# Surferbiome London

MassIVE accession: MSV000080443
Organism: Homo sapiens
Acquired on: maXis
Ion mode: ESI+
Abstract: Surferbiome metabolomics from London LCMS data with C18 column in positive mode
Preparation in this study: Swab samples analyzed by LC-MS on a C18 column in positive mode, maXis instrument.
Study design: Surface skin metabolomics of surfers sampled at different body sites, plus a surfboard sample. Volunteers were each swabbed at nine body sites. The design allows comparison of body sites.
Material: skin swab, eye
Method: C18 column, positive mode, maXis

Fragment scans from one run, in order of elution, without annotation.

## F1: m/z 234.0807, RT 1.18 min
intense: 109.0626, 125.0659, 163.0700, 166.0561, 169.0460, 169.0899, 189.1251, 191.1397, 194.0501, 197.0439, 200.0972, 215.0532, 217.0840, 217.1045, 230.1862, 234.0810
moderate: 157.1218, 217.1426

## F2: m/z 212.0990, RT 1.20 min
intense: 105.0314, 149.0593
moderate: 95.0864, 106.0370, 114.0933, 126.0570, 146.9584, 150.0632, 150.0884, 151.0397, 153.0876, 153.1258, 165.0585, 165.1274, 167.0785, 177.0471, 179.0417, 195.1204

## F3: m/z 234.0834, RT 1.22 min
intense: 86.0943, 97.0581, 122.0935, 160.9898, 161.0983, 172.1092, 181.0845, 181.1169, 199.0943, 199.1279, 202.9979, 207.0396, 215.9984, 216.1182, 216.1504, 226.7486, 231.1127, 234.0851

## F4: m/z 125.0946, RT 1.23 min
intense: 107.0834, 125.0950
moderate: 97.0229, 106.9614, 119.0725

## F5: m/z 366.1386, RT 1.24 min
intense: 242.0054, 366.1365
moderate: 157.0842, 167.0688, 170.0863, 182.0866, 185.0789, 189.1139, 204.0500, 205.0900, 206.0968, 229.0833, 233.0746, 267.1880, 273.1378, 309.2042, 310.1697, 340.2228

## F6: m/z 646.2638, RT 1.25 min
intense: 149.0581, 315.1240, 316.1199, 337.1027
moderate: 105.0437, 149.0938, 151.0395, 164.0816, 275.1190, 316.0826, 332.1516, 333.1505, 337.1645, 353.1843, 365.1297, 483.1395, 511.2665, 549.1831

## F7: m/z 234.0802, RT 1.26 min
intense: 85.0260, 115.0934, 119.0530, 138.9870, 143.1024, 145.0847, 174.9320, 180.0911, 187.0356, 191.1120, 205.0821, 208.0333, 212.0261, 212.9331, 217.0983, 234.0798
moderate: 140.0741, 179.1054

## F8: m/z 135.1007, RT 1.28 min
intense: 89.0569, 117.0874, 117.9386, 119.0508, 135.1003
moderate: 111.8726, 117.0702

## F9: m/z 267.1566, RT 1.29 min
intense: 158.0549, 195.1703, 231.1219, 267.1586
moderate: 100.9645, 130.0905, 136.0545, 148.8270, 185.1339, 207.0626, 215.0151, 222.1180, 223.0819, 235.0916, 249.1075, 251.1384, 251.1730, 255.7936

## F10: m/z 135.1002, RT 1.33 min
intense: 89.0616, 106.0056, 107.0890, 117.0832, 125.0436, 135.1011
moderate: 91.0270, 116.9950, 117.9667

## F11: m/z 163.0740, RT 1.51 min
intense: 105.0316, 163.0742
moderate: 117.0573, 117.8393, 135.0778, 143.9960

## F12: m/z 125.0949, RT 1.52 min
intense: 81.0699, 84.9583, 89.0577, 97.0640, 104.8625, 105.0662, 107.0663, 107.0860, 108.0435, 125.0926

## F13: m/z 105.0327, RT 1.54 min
intense: 105.0325
moderate: 90.5176, 92.5181

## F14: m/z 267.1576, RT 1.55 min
intense: 84.0847, 93.0294, 117.0918, 133.0937, 139.0762, 167.1002, 169.0795, 175.0952, 177.1265, 180.0779, 183.0995, 190.1324, 191.1067, 210.1260, 233.2180, 249.1955, 251.1322, 251.1858

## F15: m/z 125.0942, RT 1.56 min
intense: 107.0808, 125.0946
moderate: 97.0680, 99.9505, 120.9847

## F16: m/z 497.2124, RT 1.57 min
intense: 185.0795, 337.1060, 338.1091
moderate: 137.0558, 167.0688, 168.0729, 181.0811, 197.0745, 209.0844, 233.0783, 239.0307, 284.1640, 298.0654, 337.1612, 339.1104, 348.1334, 370.1306, 394.1027

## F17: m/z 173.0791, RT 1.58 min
intense: 97.0633, 109.0641, 114.0914, 127.0745, 137.0621, 155.1044, 156.1362, 157.1217, 173.0778
moderate: 83.0471, 86.1221, 98.8643, 109.0977, 115.0956, 144.0045, 150.0153, 155.0709, 156.0645

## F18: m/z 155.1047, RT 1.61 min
intense: 95.0476, 99.0423, 101.0584, 109.0625, 109.0957, 110.1009, 111.0480, 113.9617, 127.0745, 129.1015, 131.0035, 131.9723, 136.0754, 137.0545, 137.0956, 139.1113, 140.0413, 155.1063

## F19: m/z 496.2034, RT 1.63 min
intense: 185.0807, 337.1055
moderate: 97.0312, 136.1102, 150.0737, 167.0727, 180.9512, 187.0830, 209.0784, 251.1101, 263.0854, 295.1172, 326.0486, 335.7537, 338.1083, 339.1132, 347.1324, 399.1660

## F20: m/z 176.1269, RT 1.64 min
intense: 91.0706, 97.0656, 99.0819, 141.0897, 142.0917, 157.1142, 159.1010, 176.1279
moderate: 81.0717, 98.0635, 106.9903, 129.0745, 141.0570, 141.1231, 157.0868, 158.0800, 158.9610, 166.0560

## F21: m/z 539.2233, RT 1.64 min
intense: 337.1024
moderate: 105.0377, 115.9566, 141.0901, 145.0465, 225.1103, 228.1308, 233.0692, 275.0995, 281.0562, 283.0693, 320.9253, 337.1515, 337.1652, 338.1072, 365.1342, 383.1345, 515.7264

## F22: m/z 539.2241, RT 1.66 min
intense: 225.1094, 337.1034
moderate: 97.0288, 149.0600, 154.1360, 211.0953, 242.1046, 253.0574, 267.1169, 338.1082, 361.0884, 365.1346, 366.1324, 430.1220, 459.7328, 466.1140, 468.9379, 533.0967

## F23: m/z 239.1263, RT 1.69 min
intense: 99.0779, 99.1214, 101.0584, 117.0917, 121.1028, 137.0184, 163.0744, 163.0978, 164.0766, 177.1052, 181.0795, 195.1342, 197.0744, 221.0404, 221.0764, 221.1237, 228.0627, 239.1228

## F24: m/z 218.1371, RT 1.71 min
intense: 183.1004, 218.1346
moderate: 99.0383, 125.0579, 127.0857, 137.0906, 141.0941, 143.0661, 157.1117, 165.0865, 166.0918, 181.0768, 182.9918, 185.0803, 199.0916, 200.1026, 204.0525, 215.0239

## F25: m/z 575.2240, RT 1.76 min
intense: 337.1028, 338.1036, 365.1353, 381.1529
moderate: 123.0444, 172.9894, 181.0904, 220.0403, 221.0470, 225.1011, 253.7410, 261.1107, 313.0791, 319.2220, 323.1443, 426.0874, 466.1142, 503.0616

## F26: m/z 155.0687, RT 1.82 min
intense: 81.0680, 93.0350, 97.0268, 99.0422, 107.0745, 109.0636, 109.0984, 111.0407, 111.0813, 113.0552, 114.9612, 121.0634, 127.0790, 138.0652, 139.0690, 145.0631, 155.0713

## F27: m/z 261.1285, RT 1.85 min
intense: 261.1298
moderate: 83.0452, 130.0905, 133.0982, 137.0743, 143.1042, 151.0738, 155.1074, 163.0090, 167.1078, 209.1129, 214.7733, 221.0421, 225.1102, 225.1577, 242.0829, 242.1447, 245.1420

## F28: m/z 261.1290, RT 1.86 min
intense: 261.1317
moderate: 95.0496, 125.0947, 149.0975, 155.8659, 156.0844, 167.1068, 169.0769, 175.0925, 181.0822, 207.1007, 208.1367, 221.0410, 227.0962, 238.9292, 240.1321, 243.0178, 245.0943

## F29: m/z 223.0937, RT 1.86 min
intense: 223.0907
moderate: 119.0834, 133.0615, 139.0503, 141.0830, 149.0226, 151.0714, 161.0984, 169.0882, 177.0523, 181.0100, 182.0867, 189.0922, 195.1231, 205.0488, 205.1420, 207.0655, 207.1284

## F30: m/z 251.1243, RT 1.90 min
intense: 189.0784, 197.1860, 221.1089, 238.0941, 242.1044, 251.1243
moderate: 125.0946, 129.0067, 137.0627, 137.1325, 193.0764, 193.1151, 204.0899, 207.1169, 214.1124, 215.1317, 217.1745, 233.1450

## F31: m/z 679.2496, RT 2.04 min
intense: 337.1049, 365.1358, 366.1393
moderate: 185.0813, 299.1378, 338.1093, 365.1777, 367.1442, 369.1861, 423.1620
faint: 241.0600, 245.1076, 296.1599, 339.1383, 341.1092, 344.1499, 365.0118, 399.1021

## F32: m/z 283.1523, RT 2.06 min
intense: 147.0869, 159.1188, 176.1145, 202.1294, 223.0943, 249.0822, 265.1398, 267.1101, 283.1536
moderate: 98.9710, 99.0422, 102.8952, 108.0373, 115.0708, 176.0380, 221.1206, 247.0972, 259.0306

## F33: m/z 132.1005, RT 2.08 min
intense: 86.0945, 132.1005
moderate: 109.0301, 113.9638, 115.0337, 115.0806

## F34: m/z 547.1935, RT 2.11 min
intense: 337.1040
moderate: 167.0745, 191.0325, 195.0899, 218.1366, 233.0780, 283.1515, 284.0468, 287.1164, 334.1821, 336.1509, 336.8948, 337.0042, 337.1758, 338.1124, 365.1424, 421.0919, 520.1871

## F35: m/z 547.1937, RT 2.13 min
intense: 337.1046, 338.1068
moderate: 119.0834, 145.1255, 149.0591, 199.1000, 232.1051, 233.0778, 234.0883, 265.1030, 266.1235, 283.1401, 286.1679, 306.6824, 343.0448, 343.2091, 371.1499, 422.1816

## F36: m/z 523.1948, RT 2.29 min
intense: 337.1042, 338.1056
moderate: 193.0840, 195.0991, 209.0768, 209.1529, 210.0733, 213.1111, 227.1532, 339.1105, 339.1477
faint: 133.0469, 147.0452, 189.1064, 227.0828, 283.1798, 305.0035, 326.1852

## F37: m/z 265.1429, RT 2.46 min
intense: 149.0988, 159.0794, 201.1274, 207.1026, 265.1426
moderate: 99.0482, 115.0742, 120.0899, 121.0656, 145.1023, 161.0252, 173.0974, 178.0907, 193.0846, 205.0537, 212.0320, 231.1357, 249.1558

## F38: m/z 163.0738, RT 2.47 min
intense: 105.0330, 132.0476, 163.0735
moderate: 103.0566, 106.0348, 111.0771, 115.0081, 120.0855, 127.0319, 131.0422, 136.0707, 145.0632, 151.0469, 151.0714

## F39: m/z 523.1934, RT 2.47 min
intense: 337.1043
moderate: 145.0491, 149.0952, 208.1494, 209.1522, 227.1251, 227.1667, 245.1348, 279.1218, 281.1323, 283.1495, 297.1823, 321.0819, 322.1800, 338.1075, 338.1518, 339.1115, 355.0698

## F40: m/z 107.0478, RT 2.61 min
intense: 107.0480
moderate: 78.2050, 91.0535

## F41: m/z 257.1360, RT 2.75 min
intense: 181.0823, 215.0385, 239.1259, 239.1482, 257.1372
moderate: 99.0423, 106.0690, 117.0555, 133.0478, 137.0953, 142.0954, 163.0796, 177.1661, 181.1204, 194.1331, 203.1001, 221.1195, 223.1296

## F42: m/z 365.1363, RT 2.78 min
intense: 167.0681, 329.2295, 365.1377
moderate: 123.1192, 156.1016, 167.0871, 167.1080, 169.0534, 187.1426, 194.1190, 219.0621, 250.1531, 268.1604, 272.0546, 278.1276, 312.1964, 349.1908, 363.2367

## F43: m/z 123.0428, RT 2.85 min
intense: 123.0431
moderate: 79.0505, 83.0615, 93.0715, 95.0846, 99.0284, 105.0330, 105.0370, 107.0642, 111.0457
faint: 106.0383

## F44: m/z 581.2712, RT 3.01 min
intense: 267.1560
moderate: 268.1590, 337.1010, 579.2078
faint: 167.0650, 181.0488, 193.0430, 219.1002, 285.1461, 295.1553, 309.1549, 335.1791, 337.1591, 339.1053, 343.1047, 365.1281, 553.9866, 578.2175

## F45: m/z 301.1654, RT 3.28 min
intense: 95.0476, 125.0960, 127.0737, 135.1124, 163.1093, 173.0883, 181.1166, 183.0980, 191.1031, 205.1217, 227.1254, 231.1410, 267.1597, 268.1708, 285.1709, 285.2069, 285.2372, 301.1645

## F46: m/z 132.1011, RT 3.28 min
intense: 86.0937, 132.1018
moderate: 86.0095, 86.0727, 87.0977, 103.0566, 104.9297, 113.9651

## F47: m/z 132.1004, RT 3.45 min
intense: 86.0937, 132.1003
moderate: 82.9076, 87.0988, 98.9710, 103.0505, 112.0134, 113.0594, 113.9659, 114.0614, 115.0401, 115.0848
faint: 117.0659

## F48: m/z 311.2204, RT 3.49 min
intense: 97.0627, 99.0383, 123.0796, 123.1171, 125.0939, 135.0755, 143.1052, 149.0930, 155.1074, 157.0818, 167.1474, 193.1617, 211.1677, 275.1968, 279.1599, 293.2071, 295.1717, 309.1609

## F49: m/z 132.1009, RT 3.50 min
intense: 86.0942, 132.1007
moderate: 87.0972, 103.0526

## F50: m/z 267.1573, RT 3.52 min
intense: 267.1579
moderate: 93.0677, 123.0818, 125.0614, 136.0870, 151.0738, 151.1080, 155.1049, 169.1001, 176.1067, 179.1028, 183.1013, 189.1277, 197.1247, 227.1261, 231.1016, 249.2142, 251.1730

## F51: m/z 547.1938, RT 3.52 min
intense: 337.1042
moderate: 121.0984, 189.1195, 219.0976, 227.0901, 233.0784, 249.1859, 267.1567, 271.1278, 335.1484, 337.1616, 338.1085, 339.1065, 545.3657
faint: 86.0944, 196.1101, 270.1141, 270.1664

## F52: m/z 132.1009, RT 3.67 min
intense: 86.0940, 132.1005
moderate: 87.1003, 105.0682, 113.0574, 115.0764, 122.0167, 124.8658

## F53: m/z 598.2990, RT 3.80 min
intense: 184.0732, 598.2998
moderate: 83.0477, 159.0813, 181.0984, 189.1278, 201.1276, 213.0567, 220.1317, 223.1265, 273.1465, 283.1378, 361.1829, 373.1004, 376.7222, 595.3459, 595.3900, 596.3448

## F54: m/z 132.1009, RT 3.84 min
intense: 86.0945, 132.1006
moderate: 86.0631, 105.0642, 113.9639
faint: 87.8892, 124.1251

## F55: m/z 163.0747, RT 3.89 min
intense: 75.0245, 103.0466, 163.0724
moderate: 105.0355, 114.9549, 119.0445, 125.9835, 143.9951, 146.0593, 147.0670
faint: 149.8718, 154.8130

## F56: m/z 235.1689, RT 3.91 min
intense: 113.0404, 121.0634, 131.0843, 135.1161, 147.1228, 153.0889, 165.1325, 175.0624, 175.1109, 183.1371, 188.0821, 193.1262, 207.0512, 216.1227, 217.1570, 226.1385, 232.1081, 235.1701

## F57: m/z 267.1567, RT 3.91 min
intense: 249.1508, 267.1549
moderate: 107.0890, 109.0584, 123.0840, 129.0496, 141.0546, 142.0930, 145.0728, 149.0920, 159.1189, 167.1040, 184.0526, 185.1394, 245.1016, 249.1828, 250.1062, 251.1195

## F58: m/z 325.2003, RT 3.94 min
intense: 121.1006, 130.0769, 137.0960, 159.1140, 166.0790, 177.0944, 209.1206, 210.1694, 211.1096, 238.1187, 243.1820, 249.1577, 291.1290, 307.1792, 309.1925, 309.2329, 315.6836, 323.1935

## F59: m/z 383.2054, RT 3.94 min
intense: 97.0993, 99.0428, 111.0771, 113.0468, 145.1015, 188.0848, 209.1167, 267.1531, 307.1908, 313.1774, 349.2060, 351.2151, 365.1337, 365.2283, 367.2429, 381.1849, 381.2210, 383.2054

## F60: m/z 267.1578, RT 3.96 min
intense: 267.1539
moderate: 81.0323, 93.0799, 99.0582, 111.0814, 141.0928, 149.0139, 151.1106, 177.1292, 181.2161, 185.1116, 190.1133, 203.1087, 209.1102, 233.1543, 237.1812, 249.1456, 251.1755

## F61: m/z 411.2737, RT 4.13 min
intense: 99.0439, 109.0658, 133.1051, 145.1375, 151.1105, 161.0934, 173.0940, 209.1474, 235.0837, 286.1579, 311.2177, 312.2284, 315.2010, 336.2456, 379.2532, 393.2596, 409.2184, 409.2492

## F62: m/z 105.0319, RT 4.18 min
intense: 105.0318
moderate: 88.3126

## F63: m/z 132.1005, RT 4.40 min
intense: 86.0954, 132.1008
moderate: 92.8799, 105.0704, 113.9606

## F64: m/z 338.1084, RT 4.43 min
intense: 338.1043
moderate: 106.0384, 131.0867, 149.0577, 167.0669, 167.1095, 179.1376, 184.1124, 211.0925, 245.1641, 256.1311, 259.1431, 261.1502, 277.1412, 303.1953, 321.2090, 336.1845, 336.2202

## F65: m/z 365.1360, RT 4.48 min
intense: 365.1332
moderate: 97.0602, 97.0955, 99.0760, 105.0704, 163.0446, 193.1255, 207.1572, 239.1317, 239.1599, 250.0404, 268.0503, 305.1321, 308.1884, 326.1566, 331.1476, 363.1792, 363.2072

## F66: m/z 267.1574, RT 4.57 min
intense: 267.1560
moderate: 95.0825, 135.8181, 145.1015, 149.0575, 153.0938, 154.1236, 164.1327, 167.1052, 168.1141, 209.9502, 215.1434, 217.0809, 221.1858, 231.1357, 249.1499, 250.1592, 257.1403

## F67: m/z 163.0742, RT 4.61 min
intense: 105.0321, 163.0734
moderate: 95.0883, 104.0418, 106.0363, 143.9902, 161.0026

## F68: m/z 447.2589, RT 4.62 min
intense: 125.0948, 133.0650, 185.1197, 213.1095, 227.1282, 241.1420, 253.1414, 259.1531, 411.2357, 413.2553, 429.2424, 430.2546, 445.2543
moderate: 132.0995, 229.0649, 239.1229, 301.1690, 395.2389

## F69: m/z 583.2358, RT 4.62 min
intense: 99.0403, 403.1685, 524.2286, 549.3320, 581.2927, 581.3619, 583.2351
moderate: 97.0621, 165.0868, 189.1223, 207.0999, 231.1371, 233.1451, 261.1167, 319.1473, 349.1925, 523.2050, 580.3638

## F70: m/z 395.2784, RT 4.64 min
intense: 106.0711, 107.0849, 125.0941, 151.1130, 155.1075, 165.0888, 173.1280, 199.1478, 209.1201, 209.1488, 215.1086, 224.1373, 249.1861, 293.1406, 377.2638, 393.1864, 393.2016, 393.2549

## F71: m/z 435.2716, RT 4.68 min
intense: 435.2711
moderate: 227.1294, 228.1315, 229.1437, 245.1419, 246.1391, 399.2313, 400.2452, 415.2368, 417.2468, 433.2522
faint: 171.1040, 219.1448, 220.1612, 296.1638, 319.1935, 335.1842, 347.1920

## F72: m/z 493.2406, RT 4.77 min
intense: 249.1100, 493.2412
moderate: 125.0635, 125.0946, 135.0788, 136.0684, 153.0937, 189.1257, 191.1484, 218.1658, 236.1717, 284.1499, 305.1394, 368.1252, 441.2997, 474.3659, 475.2519, 491.2731

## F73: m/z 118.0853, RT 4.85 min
intense: 118.0844
moderate: 99.1056

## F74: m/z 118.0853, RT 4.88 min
intense: 118.0838
moderate: 78.1557, 85.5106, 98.5128
